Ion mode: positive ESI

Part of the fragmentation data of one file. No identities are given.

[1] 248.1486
m/e;Relative
86.0419;0.83
87.0443;0.10
100.0577;0.28
102.0730;0.14
103.0572;0.06
114.0732;0.10
115.0685;0.06
116.0329;0.07
117.0363;0.05
129.0363;0.13
131.0338;0.04
132.0290;0.04
141.0904;0.04
142.0679;1.00
143.0520;0.52
144.0537;0.11
145.0485;0.05
146.0812;0.50
147.0653;0.86
148.0666;0.23
149.0445;0.10
158.0992;0.89
159.0832;0.90
160.0854;0.24
161.0811;0.07
172.0967;0.10
186.1299;0.05
187.1144;0.23
188.1165;0.07
189.1120;0.07
199.1143;0.19
214.1069;0.05
216.0862;0.08
230.1384;0.25
232.1191;0.67
248.1486;0.04

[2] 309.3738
m/e;Relative
90.1262;0.07
108.1350;0.04
118.0420;0.06
119.0488;0.46
120.0551;1.00
121.0558;0.08
132.0551;0.19
133.0597;0.03
135.0784;0.10
149.0925;0.13
153.1989;0.03
293.3457;0.04
309.3738;0.20

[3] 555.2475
m/e;Relative
85.0284;0.07
86.0597;0.04
91.0572;0.34
97.0280;0.07
99.0255;0.03
101.0417;0.03
103.0572;0.05
129.0358;0.09
131.0338;0.05
133.0132;0.03
145.0671;0.04
147.0650;1.00
148.0650;0.07
149.0446;0.08
157.0676;0.03
163.0961;0.03
191.0909;0.06
245.1012;0.83
246.1034;0.13
247.1003;0.04
257.1022;0.04
277.1091;0.04
292.1326;0.03
347.1514;0.16
348.1524;0.06
375.1452;0.10
377.1252;0.03
421.1690;0.09
422.1696;0.05
449.1641;0.05
465.1952;0.21
466.1979;0.09
539.2137;0.27
540.2145;0.19
541.2130;0.11
542.2118;0.03

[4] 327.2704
m/e;Relative
85.1011;0.12
95.0854;0.30
96.0568;0.16
97.1010;0.49
98.0723;0.16
99.0799;0.05
107.0852;0.06
109.1009;0.26
111.1165;0.39
113.0960;0.06
117.0364;0.34
119.0869;0.05
121.1010;0.15
123.1165;0.19
125.1320;0.11
129.0363;0.21
133.1008;0.05
135.1165;0.17
137.1321;0.22
139.1113;0.07
145.0675;0.09
149.1322;0.08
151.1476;0.23
165.1270;0.08
203.1786;0.05
217.1940;0.18
219.2098;0.19
235.2048;0.22
236.2096;0.11
237.2204;0.42
238.2235;0.17
311.2392;0.40
312.2417;0.17
313.2404;0.04
325.2548;0.16
327.2704;1.00

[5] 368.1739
m/e;Relative
352.1431;1.00
353.1444;0.34
354.1407;0.23
355.1422;0.05
368.1739;0.96

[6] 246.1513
m/e;Relative
86.0964;0.93
96.0566;0.02
97.0649;0.62
101.0595;0.11
103.0212;0.04
110.0964;0.02
111.0805;0.02
115.0754;0.02
129.0365;0.06
132.0837;0.83
141.0733;0.03
144.0471;0.03
146.0630;0.02
156.1016;0.21
158.0995;0.21
185.0986;0.27
187.1143;0.05
189.0807;0.21
200.1460;0.15
201.1515;0.04
202.1253;0.02
204.1409;0.12
228.1410;0.05
230.1201;0.78
231.1223;0.23
232.1180;0.06
246.1513;1.00

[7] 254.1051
m/e;Relative
86.0420;0.49
89.0418;0.09
91.0572;0.27
92.0164;0.72
100.0575;1.00
101.0590;0.31
102.0731;0.57
114.0734;0.08
115.0807;0.07
116.0888;0.73
117.0904;0.43
118.0857;0.19
121.9850;0.10
130.0501;0.07
131.0335;0.06
133.0499;0.12
135.0292;0.46
136.0312;0.09
137.0087;0.23
146.0451;0.41
147.0651;0.21
148.0627;0.30
150.0420;0.07
172.0966;0.10
174.1124;0.41
175.1135;0.49
176.1096;0.17
177.0539;0.30
190.1252;0.10
209.0475;0.07
222.0790;0.07
225.0788;0.25
226.0810;0.11
238.0738;0.16
239.0751;0.12
254.1051;0.27

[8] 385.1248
m/e;Relative
91.0571;0.03
102.0732;0.04
116.0888;1.00
117.0903;0.27
118.0858;0.05
118.9980;0.04
121.9850;0.02
137.0083;0.22
138.0165;0.03
146.0450;0.07
147.0653;0.16
149.0446;0.10
164.0555;0.02
172.0968;0.02
173.0982;0.03
174.1124;0.34
175.1134;0.10
176.1097;0.31
189.1295;0.34
190.1253;0.17
191.1270;0.08
225.0788;0.03
238.0741;0.05
248.1305;0.06
254.1050;0.06
310.1136;0.36
311.1147;0.18
312.1107;0.43
313.1107;0.08
327.1458;0.02
328.1423;0.18
329.1420;0.05

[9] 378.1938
m/e;Relative
91.0573;0.14
98.0599;0.27
100.0576;0.13
103.0210;0.07
115.0812;0.08
116.0525;0.11
128.0888;0.14
129.0364;0.26
131.0519;0.07
147.0831;0.69
172.0780;0.07
188.1095;0.24
191.0910;0.11
198.0938;0.06
200.0728;0.12
216.1039;0.37
217.1067;0.22
218.1031;0.09
244.1176;0.37
245.1197;0.10
260.1487;0.90
261.1501;0.45
262.1459;0.07
272.1125;0.67
273.1140;0.23
288.1436;0.92
289.1451;0.47
290.1421;0.15
306.1540;0.09
316.1744;0.11
334.1672;0.20
335.1681;0.06
362.1625;0.76
363.1640;0.69
364.1606;0.29
378.1938;1.00

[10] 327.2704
m/e;Relative
85.1011;0.25
95.0851;0.12
97.1010;0.20
99.1162;0.02
109.1010;0.06
111.1168;0.10
117.0366;1.00
118.0369;0.04
119.0878;0.05
121.1010;0.03
123.1167;0.03
125.1322;0.03
129.0364;0.10
132.0598;0.02
139.1116;0.02
145.0676;0.05
237.2203;0.07
239.2362;0.24
240.2389;0.04
313.2548;0.66
314.2570;0.26
315.2551;0.02
327.2704;0.81

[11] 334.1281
m/e;Relative
115.0539;0.01
144.0438;0.01
216.0832;0.03
217.0874;0.01
231.1065;0.03
244.0781;0.02
289.1306;0.01
304.1174;0.02
305.1225;0.01
318.0967;0.34
319.0989;0.14
320.0963;0.07
321.0967;0.01
334.1281;1.00

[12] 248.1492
m/e;Relative
86.0965;0.69
87.0999;0.06
98.0965;0.14
103.0210;0.03
114.0912;0.05
130.1046;0.04
142.0681;0.10
143.0698;0.03
146.0632;0.03
147.0833;0.02
158.0994;0.05
160.0787;0.73
161.0804;0.10
162.0761;0.03
174.0943;0.03
176.1099;1.00
177.1119;0.14
178.1075;0.04
204.1413;0.05
216.1411;0.07
217.1431;0.02

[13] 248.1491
m/e;Relative
86.0964;0.12
87.0804;0.02
98.0964;0.03
128.0317;0.04
130.1045;1.00
131.1061;0.21
142.0681;0.13
143.0703;0.04
145.0680;0.04
147.0831;0.30
148.0844;0.03
149.0800;0.04
158.0993;0.44
159.1011;0.13
160.0786;0.12
176.1095;0.05
186.1304;0.06
191.0914;0.03
204.1230;0.20
205.1244;0.09
218.1022;0.02
232.1178;0.23
233.1190;0.06
248.1491;0.13

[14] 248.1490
m/e;Relative
86.0965;0.05
103.0211;0.02
130.1045;1.00
131.1062;0.20
132.1013;0.05
142.0681;0.09
147.0833;0.17
148.0854;0.02
158.0993;0.40
159.1013;0.15
160.0786;0.07
186.1305;0.06
191.0915;0.03
204.1231;0.48
205.1240;0.15
206.1202;0.05
232.1179;0.35
233.1193;0.14
234.1157;0.05
248.1490;0.16

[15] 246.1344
m/e;Relative
86.0964;0.85
87.0803;0.02
89.0593;0.03
90.0735;0.03
91.0572;0.12
95.0855;0.04
98.0964;0.10
99.0805;0.03
100.0580;0.11
103.0206;0.19
110.0234;0.03
111.1170;0.11
114.0737;0.14
119.0867;0.04
125.1332;0.03
129.0367;0.04
130.1046;0.05
142.0680;0.30
143.0710;0.09
144.0849;0.08
145.0676;0.12
147.0835;0.62
158.0993;0.37
160.0782;1.00
161.0807;0.16
167.1784;0.03
176.1097;0.31
186.1304;0.16
191.0912;0.05
198.1304;0.03
204.1230;0.03
216.1405;0.06
231.1438;0.03
232.1177;0.12
234.1148;0.06
246.1344;0.04

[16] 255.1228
m/e;Relative
239.0919;1.00
240.0936;0.19
241.0902;0.06
255.1228;0.47

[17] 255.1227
m/e;Relative
239.0919;1.00
240.0938;0.17
241.0904;0.04
255.1227;0.47

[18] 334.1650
m/e;Relative
130.0654;0.03
158.0966;0.02
202.1049;1.00
203.1074;0.15
230.1360;0.04
318.1342;0.03
334.1649;0.15

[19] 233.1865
m/e;Relative
100.1121;0.32
112.1122;0.09
142.1048;0.12
144.1205;0.09
146.0815;0.02
159.1312;0.04
162.1129;0.04
174.1129;0.26
175.1140;0.03
217.1553;1.00
218.1568;0.16
219.1528;0.06
233.1865;0.10

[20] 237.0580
m/e;Relative
105.0336;0.08
133.0648;0.02
149.0234;0.04
163.0390;1.00
164.0425;0.08
177.0548;0.02
221.0630;0.11
237.0580;0.12

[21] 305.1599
m/e;Relative
97.0649;0.05
125.0598;0.74
126.0632;0.05
155.0887;0.12
169.1041;0.02
171.1200;0.05
173.0992;0.03
199.0786;0.03
215.1099;1.00
216.1123;0.13
217.1086;0.03
289.1287;0.39
290.1308;0.07
291.1275;0.02
305.1599;0.08

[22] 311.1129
m/e;Relative
105.0336;0.04
133.0649;0.02
147.0657;0.18
148.0665;0.02
221.0631;1.00
222.0655;0.10
267.1233;0.03
295.0820;0.41
296.0840;0.05
311.1129;0.02

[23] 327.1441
m/e;Relative
161.0630;0.34
162.0643;0.03
165.0547;0.27
166.0578;0.02
193.0856;0.03
237.0943;1.00
238.0969;0.14
239.0938;0.03
251.1103;0.02
265.1255;0.06
267.1233;0.12
268.1250;0.02
277.1255;0.04
283.1179;0.05
311.1131;0.43
312.1149;0.09
313.1117;0.03

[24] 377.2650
m/e;Relative
172.0974;0.02
174.1131;1.00
175.1143;0.14
176.1106;0.05
200.1289;0.05
214.1443;0.06
361.2343;0.33
362.2358;0.11
363.2331;0.03

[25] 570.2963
m/e;Relative
89.0419;0.04
103.0574;0.11
105.0727;0.05
114.0368;0.05
117.0366;0.05
129.0729;0.08
133.0679;0.22
147.0656;0.17
149.0448;0.04
157.0678;0.05
159.0837;0.07
160.0790;1.00
161.0805;0.08
186.0946;0.10
189.0763;0.19
191.0917;0.14
196.0785;0.04
201.0943;0.04
205.1076;0.37
206.1084;0.05
207.0870;0.05
217.1076;0.83
218.1088;0.13
219.1049;0.07
234.0984;0.05
235.1180;0.12
259.1182;0.05
268.1182;0.08
273.1331;0.06
291.1259;0.08
300.1446;0.16
307.1574;0.25
308.1587;0.06
309.1363;0.06
319.1575;0.17
320.1579;0.05

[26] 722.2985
m/e;Relative
89.0416;0.19
91.0574;0.08
97.0284;0.11
101.0419;0.12
103.0577;0.08
105.0730;0.12
117.0366;0.14
129.0366;0.32
129.0737;0.12
131.0521;0.09
133.0677;0.09
138.0549;0.09
147.0657;0.66
148.0670;0.09
149.0450;0.15
157.0684;0.24
158.0658;0.09
160.0789;0.39
169.0678;0.11
189.0763;0.12
211.0368;0.08
217.1077;0.27
228.1044;0.29
259.1180;0.22
299.0717;0.82
300.0731;0.19
301.0702;0.11
315.1032;1.00
316.1038;0.22
317.0998;0.13
331.0978;0.19
331.1574;0.15
343.1339;0.18
357.1142;0.08
387.1420;0.21
389.1226;0.08

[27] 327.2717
m/e;Relative
95.0857;0.10
96.0570;0.04
97.0649;0.03
97.1012;0.13
98.0726;0.03
107.0856;0.03
109.1014;0.07
110.0721;0.02
111.0805;0.02
111.1170;0.08
117.0367;0.15
119.0874;0.02
121.1013;0.07
123.1169;0.08
125.1326;0.04
129.0367;0.09
135.1169;0.06
137.1325;0.08
145.0679;0.03
147.1169;0.02
149.1327;0.04
151.1481;0.05
165.1273;0.03
187.1148;0.02
203.1796;0.02
217.1954;0.10
219.2111;0.09
221.1899;0.03
235.2059;0.21
236.2108;0.03
237.2215;0.30
238.2247;0.04
311.2404;0.45
312.2427;0.07
325.2559;0.27
327.2717;1.00

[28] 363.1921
m/e;Relative
144.0810;1.00
145.0849;0.11
172.1122;0.07
218.1029;0.04
274.1262;0.02
319.1659;0.03
347.1609;0.10
348.1629;0.02
363.1921;0.09

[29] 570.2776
m/e;Relative
103.0575;0.04
116.0285;0.02
147.0655;0.02
150.0773;0.05
206.0856;0.13
219.0869;0.04
222.1165;0.09
250.1479;0.03
259.1176;0.03
554.2474;1.00
555.2490;0.37
556.2471;0.16
557.2455;0.04
570.2776;0.21

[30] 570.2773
m/e;Relative
103.0576;0.06
147.0656;0.03
150.0774;1.00
151.0803;0.06
169.0678;0.03
178.1088;0.26
179.1114;0.02
190.1091;0.03
222.1170;0.03
243.0863;0.02
259.1180;0.14
260.1197;0.03
264.1270;0.04
482.2076;0.28
483.2090;0.09
484.2069;0.04
497.2304;0.08
498.2388;0.86
499.2401;0.28
500.2381;0.10
501.2387;0.03
526.2698;0.12
527.2717;0.04
538.2695;0.04

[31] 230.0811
m/e;Relative
86.0604;0.02
103.0575;0.53
104.0586;0.04
114.0917;0.03
117.0731;0.20
128.0320;0.03
130.0684;0.02
140.0320;1.00
141.0351;0.04
154.0476;0.09
178.1079;0.02
184.0401;0.09
214.0509;0.02

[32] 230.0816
m/e;Relative
104.0592;0.04
130.0683;0.02
140.0320;1.00
141.0350;0.02
147.0838;0.11
160.0789;0.06
174.0946;0.11
176.1104;0.57
177.1120;0.04
184.0402;0.09
214.0508;0.07

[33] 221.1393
m/e;Relative
103.0577;0.36
104.0592;0.02
115.0577;0.04
130.0812;0.13
131.0892;0.90
132.0909;0.09
133.0863;0.03
147.0663;1.00
148.0672;0.14
149.0452;0.03
149.0629;0.10
177.0766;0.52
178.0778;0.07
179.0740;0.03
205.1079;0.36
206.1094;0.05
219.1234;0.04
221.1393;0.15

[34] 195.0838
m/e;Relative
105.0336;0.95
106.0370;0.07
179.0525;1.00
180.0547;0.11
181.0506;0.03
195.0838;0.23

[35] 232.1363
m/e;Relative
87.0442;0.03
89.0418;0.15
100.0755;0.09
101.0599;0.10
110.0601;0.07
112.0757;0.10
114.0918;0.02
128.0704;0.03
142.0863;1.00
143.0895;0.08
156.1010;0.02
159.0835;0.30
160.0856;0.03
174.0952;0.02
175.0782;0.07
184.0788;0.04
200.1102;0.67
201.1155;0.13
202.1071;0.04
216.1050;0.15
232.1363;0.25

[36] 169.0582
m/e;Relative
96.0055;0.03
98.0960;0.04
99.0555;0.03
100.1125;0.03
112.1126;0.02
114.0163;0.03
124.0367;0.06
155.1178;1.00
156.1213;0.07
169.0582;0.37

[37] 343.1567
m/e;Relative
239.0554;0.26
240.0567;0.04
327.1263;1.00
328.1279;0.26
329.1248;0.10
343.1567;0.25

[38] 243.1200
m/e;Relative
171.0802;0.02
211.0571;0.03
227.0887;0.57
228.0910;0.10
229.0873;0.02
243.1200;1.00

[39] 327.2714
m/e;Relative
85.1012;0.08
95.0605;0.02
95.0856;0.06
97.1012;0.08
109.1012;0.05
111.1169;0.05
117.0367;0.62
118.0382;0.04
119.0338;0.02
119.0885;0.02
123.1169;0.04
125.1328;0.02
129.0367;0.13
131.0523;0.03
132.0601;0.03
133.0680;0.02
137.1324;0.03
145.0681;0.07
159.0838;0.03
173.0995;0.04
187.1148;0.03
201.1305;0.03
215.1457;0.02
219.2103;0.03
221.2262;0.02
223.2052;0.02
229.1609;0.02
237.2213;0.10
239.2369;0.25
240.2401;0.04
285.2242;0.03
299.2401;0.03
313.2557;0.78
314.2581;0.16
315.2569;0.03
327.2714;1.00

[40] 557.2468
m/e;Relative
103.0573;0.15
116.0288;0.04
117.0365;0.06
129.0367;0.04
129.0731;0.10
137.0460;0.03
147.0658;0.12
169.0676;0.06
193.0539;0.13
209.0854;0.67
210.0870;0.08
217.1073;0.17
218.1088;0.03
219.0866;0.09
219.1241;0.03
230.1151;0.17
231.1174;0.03
237.0797;0.05
237.1166;0.29
238.1187;0.04
243.0869;0.04
245.1023;0.05
249.1165;0.05
259.1179;0.33
260.1198;0.06
261.1174;0.02
281.1245;0.12
323.1355;0.06
333.1367;0.04
348.1600;0.03
395.1750;0.04
541.2155;1.00
542.2168;0.39
543.2149;0.17
544.2144;0.05
557.2468;0.89
